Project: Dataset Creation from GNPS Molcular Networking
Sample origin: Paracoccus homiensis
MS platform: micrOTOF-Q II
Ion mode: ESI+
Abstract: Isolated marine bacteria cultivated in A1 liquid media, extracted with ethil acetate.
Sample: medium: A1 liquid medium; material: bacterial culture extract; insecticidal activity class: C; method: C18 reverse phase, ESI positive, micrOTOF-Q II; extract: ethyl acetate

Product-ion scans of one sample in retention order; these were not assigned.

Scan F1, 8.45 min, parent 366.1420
|| m/z || norm. int. ||
|| 301.993 || 100 ||
|| 348.124 || 80 ||
|| 349.148 || 73 ||
|| 304.076 || 63 ||
|| 305.094 || 51 ||
|| 364.156 || 50 ||
|| 106.064 || 49 ||
|| 321.135 || 29 ||
|| 350.109 || 29 ||
|| 107.053 || 28 ||
|| 134.058 || 27 ||
|| 331.091 || 24 ||
|| 103.019 || 24 ||
|| 293.122 || 20 ||
|| 308.092 || 20 ||
|| 347.091 || 20 ||
|| 275.071 || 20 ||
|| 346.157 || 20 ||
|| 334.143 || 19 ||
|| 286.975 || 18 ||
|| 333.138 || 18 ||
|| 110.043 || 17 ||

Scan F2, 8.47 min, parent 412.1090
|| m/z || norm. int. ||
|| 410.172 || 100 ||
|| 285.133 || 81 ||
|| 397.112 || 78 ||
|| 349.111 || 77 ||
|| 110.068 || 71 ||
|| 120.079 || 65 ||
|| 392.163 || 65 ||
|| 319.062 || 62 ||
|| 103.058 || 62 ||
|| 267.099 || 61 ||
|| 394.150 || 60 ||
|| 282.109 || 54 ||
|| 380.155 || 54 ||
|| 376.116 || 53 ||
|| 288.024 || 51 ||
|| 94.029 || 51 ||
|| 104.047 || 48 ||
|| 146.055 || 48 ||
|| 318.072 || 48 ||
|| 357.112 || 47 ||
|| 369.130 || 47 ||
|| 260.095 || 46 ||

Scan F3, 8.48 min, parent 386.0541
|| m/z || norm. int. ||
|| 110.057 || 100 ||
|| 277.001 || 51 ||
|| 111.051 || 9 ||
|| 97.006 || 9 ||
|| 278.000 || 8 ||
|| 384.154 || 6 ||
|| 327.118 || 5 ||
|| 278.998 || 5 ||
|| 130.988 || 5 ||
|| 368.142 || 5 ||
|| 370.120 || 4 ||
|| 354.159 || 4 ||
|| 272.110 || 4 ||
|| 196.086 || 3 ||
|| 258.989 || 3 ||
|| 92.052 || 3 ||
|| 130.063 || 3 ||
|| 312.039 || 3 ||
|| 318.053 || 2 ||
|| 197.085 || 2 ||
|| 319.085 || 2 ||
|| 137.001 || 2 ||

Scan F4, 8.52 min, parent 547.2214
|| m/z || norm. int. ||
|| 547.218 || 100 ||
|| 266.048 || 14 ||
|| 323.102 || 6 ||
|| 322.120 || 6 ||
|| 411.203 || 6 ||
|| 402.055 || 5 ||
|| 284.063 || 5 ||
|| 545.207 || 5 ||
|| 412.201 || 3 ||
|| 312.090 || 3 ||
|| 278.065 || 3 ||
|| 296.133 || 3 ||
|| 340.121 || 2 ||
|| 112.110 || 2 ||
|| 293.081 || 2 ||
|| 530.185 || 2 ||
|| 417.181 || 2 ||
|| 267.051 || 2 ||
|| 294.108 || 2 ||
|| 150.060 || 2 ||
|| 285.049 || 2 ||
|| 295.072 || 2 ||

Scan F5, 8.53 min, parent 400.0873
|| m/z || norm. int. ||
|| 400.087 || 100 ||
|| 124.071 || 23 ||
|| 259.010 || 18 ||
|| 277.008 || 7 ||
|| 398.159 || 7 ||
|| 380.183 || 4 ||
|| 353.128 || 4 ||
|| 365.016 || 4 ||
|| 384.240 || 4 ||
|| 398.349 || 4 ||
|| 398.033 || 3 ||
|| 278.021 || 3 ||
|| 363.126 || 3 ||
|| 109.050 || 3 ||
|| 270.073 || 3 ||
|| 118.059 || 3 ||
|| 383.132 || 3 ||
|| 132.069 || 3 ||
|| 368.012 || 3 ||
|| 110.058 || 3 ||
|| 281.088 || 3 ||
|| 291.081 || 2 ||

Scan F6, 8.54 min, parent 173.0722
|| m/z || norm. int. ||
|| 102.046 || 100 ||
|| 103.050 || 42 ||
|| 104.042 || 39 ||
|| 115.034 || 38 ||
|| 111.995 || 34 ||
|| 117.052 || 34 ||
|| 91.049 || 32 ||
|| 130.061 || 32 ||
|| 116.054 || 30 ||
|| 89.032 || 28 ||
|| 99.005 || 25 ||
|| 105.028 || 24 ||
|| 118.078 || 23 ||
|| 127.037 || 23 ||
|| 104.910 || 17 ||
|| 92.073 || 13 ||

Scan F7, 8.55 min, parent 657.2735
|| m/z || norm. int. ||
|| 657.267 || 100 ||
|| 293.089 || 12 ||
|| 287.116 || 9 ||
|| 288.128 || 9 ||
|| 271.097 || 8 ||
|| 434.147 || 7 ||
|| 279.103 || 7 ||
|| 130.063 || 6 ||
|| 277.007 || 6 ||
|| 307.117 || 6 ||
|| 311.116 || 6 ||
|| 280.099 || 5 ||
|| 285.086 || 5 ||
|| 413.118 || 5 ||
|| 300.134 || 5 ||
|| 394.119 || 5 ||
|| 381.143 || 5 ||
|| 283.082 || 5 ||
|| 372.134 || 5 ||
|| 387.146 || 4 ||
|| 371.144 || 4 ||
|| 466.150 || 4 ||

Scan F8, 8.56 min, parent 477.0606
|| m/z || norm. int. ||
|| 397.081 || 100 ||
|| 308.991 || 46 ||
|| 477.067 || 26 ||
|| 398.089 || 19 ||
|| 412.111 || 17 ||
|| 413.107 || 14 ||
|| 369.089 || 13 ||
|| 309.986 || 11 ||
|| 275.949 || 7 ||
|| 260.953 || 7 ||
|| 272.965 || 7 ||
|| 310.990 || 7 ||
|| 349.081 || 6 ||
|| 399.081 || 6 ||
|| 427.028 || 6 ||
|| 270.077 || 6 ||
|| 169.066 || 5 ||
|| 475.207 || 5 ||
|| 257.933 || 5 ||
|| 273.109 || 4 ||
|| 278.087 || 4 ||
|| 113.006 || 4 ||

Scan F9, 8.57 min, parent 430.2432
|| m/z || norm. int. ||
|| 430.241 || 100 ||
|| 99.041 || 21 ||
|| 115.038 || 10 ||
|| 102.088 || 6 ||
|| 123.113 || 5 ||
|| 298.196 || 1 ||
|| 428.310 || 1 ||
|| 95.080 || 1 ||
|| 124.119 || 1 ||
|| 398.169 || 1 ||
|| 428.177 || 1 ||
|| 103.088 || 1 ||
|| 216.133 || 1 ||
|| 100.040 || 1 ||
|| 108.078 || 1 ||
|| 159.075 || 1 ||
|| 94.076 || 1 ||
|| 302.110 || 1 ||
|| 120.044 || 1 ||
|| 356.090 || 1 ||
|| 118.061 || 1 ||
|| 412.123 || 1 ||

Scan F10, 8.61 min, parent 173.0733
|| m/z || norm. int. ||
|| 91.049 || 100 ||
|| 118.076 || 47 ||
|| 104.046 || 40 ||
|| 117.053 || 34 ||
|| 103.057 || 29 ||
|| 145.073 || 27 ||
|| 119.065 || 27 ||
|| 128.047 || 21 ||
|| 102.040 || 19 ||
|| 113.057 || 19 ||
|| 127.028 || 19 ||
|| 132.062 || 14 ||
|| 116.061 || 13 ||
|| 89.031 || 13 ||
|| 112.025 || 11 ||
|| 156.068 || 10 ||
|| 92.051 || 9 ||
|| 105.034 || 9 ||
|| 130.063 || 8 ||
|| 144.978 || 6 ||
|| 135.112 || 5 ||
|| 147.060 || 4 ||

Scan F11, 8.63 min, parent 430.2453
|| m/z || norm. int. ||
|| 430.242 || 100 ||
|| 99.040 || 22 ||
|| 115.037 || 13 ||
|| 102.089 || 7 ||
|| 123.115 || 4 ||
|| 298.200 || 4 ||
|| 159.063 || 2 ||
|| 398.181 || 2 ||
|| 100.045 || 1 ||
|| 216.122 || 1 ||
|| 428.303 || 1 ||
|| 95.082 || 1 ||
|| 428.123 || 1 ||
|| 399.176 || 1 ||

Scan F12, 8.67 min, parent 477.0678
|| m/z || norm. int. ||
|| 308.992 || 100 ||
|| 477.065 || 73 ||
|| 284.137 || 41 ||
|| 327.085 || 25 ||
|| 130.064 || 21 ||
|| 381.094 || 20 ||
|| 310.984 || 20 ||
|| 290.980 || 17 ||
|| 357.098 || 17 ||
|| 257.946 || 16 ||
|| 441.107 || 16 ||
|| 275.958 || 16 ||
|| 285.142 || 13 ||
|| 411.106 || 13 ||
|| 258.952 || 12 ||
|| 309.996 || 12 ||
|| 272.965 || 12 ||
|| 260.942 || 9 ||
|| 444.017 || 9 ||
|| 169.075 || 8 ||
|| 131.066 || 8 ||
|| 423.103 || 7 ||
